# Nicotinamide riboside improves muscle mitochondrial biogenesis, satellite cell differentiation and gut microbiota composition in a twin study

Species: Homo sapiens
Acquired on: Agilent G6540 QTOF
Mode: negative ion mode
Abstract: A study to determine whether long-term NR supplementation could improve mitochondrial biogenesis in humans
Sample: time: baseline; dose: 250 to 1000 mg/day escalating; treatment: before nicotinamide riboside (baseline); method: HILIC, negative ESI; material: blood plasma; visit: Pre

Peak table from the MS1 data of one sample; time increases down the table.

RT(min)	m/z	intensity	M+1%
0.22	693.009	7.8e2	-
0.23	304.988	1.2e3	-
0.23	589.002	9.0e2	-
0.23	657.005	9.0e2	-
0.23	302.991	8.7e2	-
0.23	398.994	8.7e2	-
0.23	907.012	7.9e2	-
0.24	455.002	1.2e3	-
0.24	667.005	1.1e3	-
0.24	505.001	1.1e3	-
0.24	498.995	1.0e3	-
0.24	260.997	7.8e2	-
0.25	713.008	1.2e3	-
0.25	623.007	1.1e3	-
0.25	342.994	1.1e3	-
0.25	577.002	9.2e2	-
0.25	743.004	9.1e2	-
0.25	211.000	8.0e2	-
0.26	250.996	1.1e3	-
0.26	650.993	8.9e2	-
0.26	212.996	8.9e2	-
0.27	314.993	1.1e3	-
0.27	684.999	9.3e2	-
0.27	695.004	9.0e2	-
0.28	601.000	1.1e3	-
0.28	619.004	1.0e3	-
0.28	478.989	8.3e2	-
0.29	438.991	1.1e3	-
0.29	488.994	9.6e2	-
0.29	412.991	9.1e2	-
0.29	835.001	8.4e2	-
0.30	382.999	1.1e3	-
0.30	426.997	9.3e2	-
0.30	288.997	8.3e2	-
0.31	333.000	1.1e3	-
0.31	693.009	9.7e2	-
0.31	342.988	9.6e2	-
0.31	630.997	9.4e2	-
0.31	751.000	8.5e2	-
0.31	354.989	8.1e2	-
0.32	462.998	1.1e3	-
0.32	740.992	9.9e2	-
0.32	708.997	9.5e2	-
0.32	685.002	9.4e2	-
0.32	312.990	8.5e2	-
0.32	266.990	8.3e2	-
0.32	317.003	7.8e2	-
0.33	502.991	1.1e3	-
0.33	508.991	9.1e2	-
0.33	272.991	8.1e2	-
0.33	514.993	7.8e2	-
0.34	564.993	1.1e3	-
0.34	259.000	1.1e3	-
0.34	884.999	8.8e2	-
0.35	256.987	1.2e3	-
0.35	360.996	8.1e2	-
0.35	246.983	7.9e2	-
0.36	398.993	1.1e3	-
0.36	611.007	1.0e3	-
0.36	801.012	9.3e2	-
0.36	413.003	8.0e2	-
0.37	486.996	1.1e3	-
0.37	494.994	1.0e3	-
0.37	414.995	9.9e2	-
0.37	446.999	9.7e2	-
0.37	240.993	9.1e2	-
0.38	328.992	7.7e2	-
0.40	316.991	9.8e2	-
0.40	498.995	9.8e2	-
0.42	798.998	8.4e2	-
0.43	599.003	1.1e3	-
0.43	809.013	9.2e2	-
0.43	897.009	7.9e2	-
0.44	618.998	1.2e3	-
0.44	703.003	1.1e3	-
0.44	751.007	1.0e3	-
0.44	797.004	9.7e2	-
0.44	819.008	9.4e2	-
0.44	224.997	9.0e2	-
0.44	817.011	8.1e2	-
0.45	629.002	1.2e3	-
0.45	661.003	1.2e3	-
0.45	775.002	1.1e3	-
0.45	781.009	1.1e3	-
0.45	282.995	1.0e3	-
0.45	863.008	9.9e2	-
0.45	911.011	9.7e2	-
0.45	825.006	9.5e2	-
0.45	272.994	9.5e2	-
0.45	933.007	8.7e2	-
0.45	879.017	8.6e2	-
0.45	865.008	8.5e2	-
0.45	877.004	8.3e2	-
0.45	947.010	8.2e2	-
0.46	659.000	1.2e3	-
0.46	462.992	1.2e3	-
0.46	168.990	1.1e3	-
0.46	270.998	1.0e3	-
0.46	855.011	9.9e2	-
0.46	859.008	9.7e2	-
